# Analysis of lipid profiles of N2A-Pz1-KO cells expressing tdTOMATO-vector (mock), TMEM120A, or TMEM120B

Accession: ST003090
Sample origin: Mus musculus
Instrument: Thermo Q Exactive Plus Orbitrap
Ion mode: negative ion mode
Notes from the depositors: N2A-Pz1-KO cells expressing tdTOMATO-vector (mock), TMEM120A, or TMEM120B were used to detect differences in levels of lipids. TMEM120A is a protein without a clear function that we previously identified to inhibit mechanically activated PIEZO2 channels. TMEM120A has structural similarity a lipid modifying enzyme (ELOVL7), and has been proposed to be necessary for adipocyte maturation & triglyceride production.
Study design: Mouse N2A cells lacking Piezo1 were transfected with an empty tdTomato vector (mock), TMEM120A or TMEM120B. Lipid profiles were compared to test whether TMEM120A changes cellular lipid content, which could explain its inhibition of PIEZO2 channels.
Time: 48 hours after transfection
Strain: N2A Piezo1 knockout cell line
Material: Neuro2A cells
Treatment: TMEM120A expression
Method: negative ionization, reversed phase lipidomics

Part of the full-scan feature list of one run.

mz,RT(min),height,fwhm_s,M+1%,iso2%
1016.6067,8.85,5.6e4,14,-,-
555.2940,8.85,5.0e4,9,-,-
635.3368,8.86,2.6e5,20,21,-
1090.6246,8.86,1.3e5,7,49,-
1045.6493,8.86,1.1e5,13,-,-
991.5824,8.86,6.1e4,7,-,-
479.2970,8.86,5.9e4,13,-,-
568.3253,8.86,5.6e4,19,-,-
301.2382,8.86,5.0e4,10,-,-
476.2683,8.87,6.1e4,11,-,-
1048.5756,8.87,5.7e4,8,-,-
533.2879,8.87,5.5e4,17,-,-
277.1443,8.88,3.5e5,13,22,-
221.0231,8.88,1.3e5,32,-,-
545.2686,8.88,1.0e5,16,-,-
308.1980,8.88,9.8e4,10,-,-
1025.5846,8.88,7.1e4,7,-,-
283.1913,8.88,5.4e4,3,-,-
615.3498,8.88,4.7e4,13,-,-
381.2314,8.89,3.8e5,10,-,-
221.1546,8.89,2.3e5,13,-,-
943.5833,8.89,2.1e5,9,51,-
478.2937,8.89,1.9e5,16,-,-
600.3123,8.89,1.6e5,11,-,-
469.2836,8.89,1.5e5,10,-,-
462.2622,8.89,7.7e4,4,-,-
513.3097,8.89,7.4e4,9,-,-
341.2063,8.89,5.2e4,6,-,-
534.2710,8.89,5.0e4,15,-,-
614.2686,8.90,2.5e5,11,-,-
201.0254,8.90,1.8e5,32,-,-
901.5346,8.90,1.3e5,7,-,-
234.0260,8.90,9.3e4,37,-,-
628.3829,8.90,8.9e4,10,-,-
421.2358,8.90,6.2e4,6,-,-
702.3220,8.90,5.0e4,14,-,-
383.1687,8.90,4.9e4,11,-,-
949.5365,8.90,4.7e4,13,-,-
626.2685,8.91,1.2e5,13,-,-
239.0337,8.91,6.3e4,25,-,-
